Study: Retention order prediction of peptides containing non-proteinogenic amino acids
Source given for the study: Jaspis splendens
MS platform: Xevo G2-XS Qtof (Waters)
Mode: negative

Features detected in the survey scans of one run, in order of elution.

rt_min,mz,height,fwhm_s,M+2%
4.46,327.052,2.6e2,1,-
4.46,447.100,3.3e2,2,-
4.46,313.072,3.4e2,3,-
4.46,311.050,4.5e2,2,-
4.47,116.930,3.1e2,1,-
4.47,461.106,2.6e2,1,-
4.48,447.093,3.0e2,1,-
4.48,327.050,2.8e2,1,-
4.49,116.927,4.4e2,1,-
4.49,299.044,6.4e2,1,-
4.49,311.049,3.4e2,1,-
4.49,432.099,6.1e2,1,-
4.49,461.110,3.7e2,1,-
4.50,116.931,3.4e2,2,-
4.50,475.128,4.5e2,1,-
4.50,168.987,3.3e2,1,-
4.51,311.059,4.3e2,1,-
4.51,447.084,3.2e2,1,-
4.51,475.119,6.1e2,1,-
4.51,299.055,4.3e2,1,-
4.51,299.045,6.6e2,2,-
4.52,475.122,3.6e2,1,-
4.52,432.094,3.4e2,1,-
4.52,447.094,2.7e2,1,-
4.53,102.951,2.4e2,1,-
4.54,433.116,2.5e2,1,-
4.54,432.088,2.9e2,1,-
4.55,145.931,2.7e2,2,-
4.56,299.042,6.1e2,1,-
4.56,116.931,3.3e2,1,-
4.57,447.093,2.5e2,0,-
4.58,420.186,4.2e2,1,-
4.58,420.189,3.0e2,1,-
4.58,159.106,2.7e2,1,-
4.58,116.933,3.4e2,1,-
4.59,461.122,2.4e2,1,-
4.60,116.923,2.5e2,1,-
4.60,433.105,3.1e2,2,-
4.61,299.047,5.4e2,1,-
4.62,116.929,4.4e2,2,-
4.62,636.139,2.6e2,1,-
4.63,433.115,4.3e2,1,-
4.63,530.014,2.8e2,1,-
4.63,299.043,4.8e2,1,-
4.63,447.097,2.4e2,1,-
4.63,433.096,2.7e2,1,-
4.66,299.047,6.4e2,1,-
4.66,177.014,2.5e2,1,-
4.66,432.117,3.5e2,1,-
4.67,312.060,5.6e2,2,-
4.67,269.079,5.5e2,3,-
4.67,299.104,2.6e2,1,-
4.67,344.084,2.5e2,1,-
4.68,313.080,4.7e2,1,-
4.68,133.028,3.4e2,2,-
4.68,299.089,6.7e2,0,-
4.68,177.020,6.6e2,1,-
4.68,313.062,4.0e2,3,-
4.68,328.049,3.5e2,1,-
4.68,269.087,6.6e2,2,-
4.68,180.033,3.0e2,1,-
4.68,269.093,3.6e2,2,-
4.68,433.114,2.4e2,2,-
4.68,355.046,3.5e2,2,-
4.71,371.029,3.3e2,2,-
4.71,135.045,6.6e2,1,-
4.71,299.052,4.7e2,2,-
4.71,116.928,4.4e2,2,-
4.71,135.041,3.2e2,1,-
4.71,135.051,2.6e2,1,-
4.72,180.039,4.1e2,4,-
4.72,159.102,2.4e2,2,-
4.72,355.052,2.4e2,1,-
4.72,330.069,4.8e2,2,-
4.74,355.045,2.9e2,1,-
4.74,149.024,2.6e2,1,-
4.74,311.057,4.8e2,1,-
4.74,145.931,2.4e2,2,-
4.75,327.064,3.7e2,1,-
4.75,432.105,5.2e2,1,-
4.76,313.072,2.7e2,1,-
4.76,311.060,3.3e2,1,-
4.77,330.066,6.0e2,1,-
4.77,179.055,2.5e2,1,-
4.77,187.095,2.6e2,1,-
4.77,146.941,2.4e2,1,-
4.77,432.098,4.5e2,2,-
4.77,116.924,4.2e2,1,-
4.78,472.037,3.0e2,1,-
4.78,500.051,4.9e2,1,-
4.78,327.060,3.7e2,1,-
4.78,501.055,3.5e2,1,-
4.78,479.972,3.3e2,1,-
4.78,481.984,5.0e2,1,-
4.78,327.045,4.7e2,2,-
4.78,330.076,3.8e2,1,-
4.78,100.935,2.9e2,1,-
4.78,765.183,6.2e2,1,-
4.78,481.972,4.0e2,1,-
4.78,625.061,3.1e2,1,-
4.79,472.053,4.8e2,1,-
4.79,462.019,4.3e2,1,-
4.79,624.103,3.4e2,1,-
4.79,762.174,2.6e2,1,-
4.79,322.988,6.4e2,1,-
4.79,500.065,4.2e2,1,-
4.79,151.042,3.4e2,1,-
4.79,539.993,3.1e2,1,-
4.79,339.988,2.9e2,1,-
4.79,481.044,2.5e2,1,-
4.79,312.951,3.9e2,1,-
4.79,302.927,3.1e2,3,-
4.79,311.057,3.7e2,1,-
4.79,587.100,3.4e2,0,-
4.79,682.072,3.3e2,1,-
4.79,367.975,2.7e2,3,-
4.79,322.977,5.0e2,1,-
4.79,472.044,4.0e2,1,-
4.79,492.015,3.8e2,0,-
4.79,525.968,3.6e2,3,-
4.79,358.028,3.2e2,1,-
4.80,634.104,6.3e2,1,-
4.80,424.036,2.4e2,1,-
4.80,630.102,5.8e2,2,-
4.80,277.990,2.7e2,1,-
4.80,305.981,2.5e2,1,-
4.80,501.046,5.9e2,2,-
4.80,456.051,3.7e2,1,-
4.80,278.994,3.4e2,2,-
4.80,371.109,2.5e2,0,-
4.80,368.000,2.4e2,1,-
4.80,457.046,5.8e2,0,-
4.80,596.156,2.8e2,1,-
4.80,116.935,2.4e2,1,-
4.80,322.994,5.1e2,1,-
4.80,445.018,3.7e2,1,-
4.80,164.035,3.4e2,1,-
4.80,277.982,3.0e2,2,-
4.80,634.130,2.8e2,1,-
4.80,574.059,2.6e2,1,-
4.81,605.119,3.6e2,2,-
4.81,481.052,2.3e2,1,-
4.81,682.085,5.6e2,2,-
4.81,492.010,5.1e2,1,-
4.81,605.107,3.7e2,1,-
4.81,311.038,3.3e2,1,-
4.81,457.066,2.7e2,1,-
4.81,589.105,2.6e2,1,-
4.81,401.082,2.3e2,2,-
4.81,762.149,6.3e2,3,-
4.81,312.956,5.0e2,2,-
4.81,472.036,3.0e2,1,-
4.81,443.091,3.0e2,1,-
4.81,209.050,2.5e2,0,-
4.81,440.024,2.5e2,1,-
4.81,630.092,4.6e2,1,-
4.81,269.085,4.3e2,1,-
4.81,358.067,2.3e2,1,-
4.81,491.024,2.8e2,1,-
4.82,604.115,6.3e2,2,-
4.82,429.992,5.1e2,3,-
4.82,164.039,4.3e2,3,-
4.82,539.991,3.4e2,1,-
4.82,438.041,2.7e2,1,-
4.82,525.959,2.7e2,1,-
4.82,311.060,2.6e2,1,-
4.82,447.093,2.4e2,1,-
4.82,625.068,4.5e2,1,-
4.82,763.155,3.8e2,1,-
4.82,339.032,3.7e2,1,-
4.82,389.126,3.2e2,1,-
4.82,322.983,6.3e2,1,-
4.82,179.036,6.2e2,1,-
4.82,457.049,5.2e2,1,-
4.82,766.113,4.9e2,1,-
4.82,299.089,4.3e2,3,-
4.82,456.042,3.3e2,1,-
4.82,389.122,2.7e2,2,-
4.82,343.089,4.6e2,1,-
4.82,462.019,4.5e2,1,-
4.82,762.186,4.0e2,1,-
4.82,403.101,2.9e2,1,-
4.82,683.096,2.4e2,1,-
4.82,456.062,5.0e2,1,-
4.82,573.090,3.7e2,3,-
4.82,588.099,2.8e2,1,-
4.82,550.033,2.4e2,2,-
4.83,480.005,2.5e2,1,-
4.83,339.990,4.2e2,1,-
4.83,430.000,3.0e2,3,-
4.83,620.068,2.9e2,1,-
4.83,424.031,2.5e2,1,-
4.83,630.110,6.2e2,1,-
4.83,357.063,4.9e2,3,-
4.83,587.092,3.6e2,1,-
4.83,179.032,3.1e2,1,-
4.83,277.988,3.6e2,1,-
4.83,367.991,2.9e2,1,-
4.83,302.923,2.9e2,1,-
4.83,322.994,4.2e2,1,-
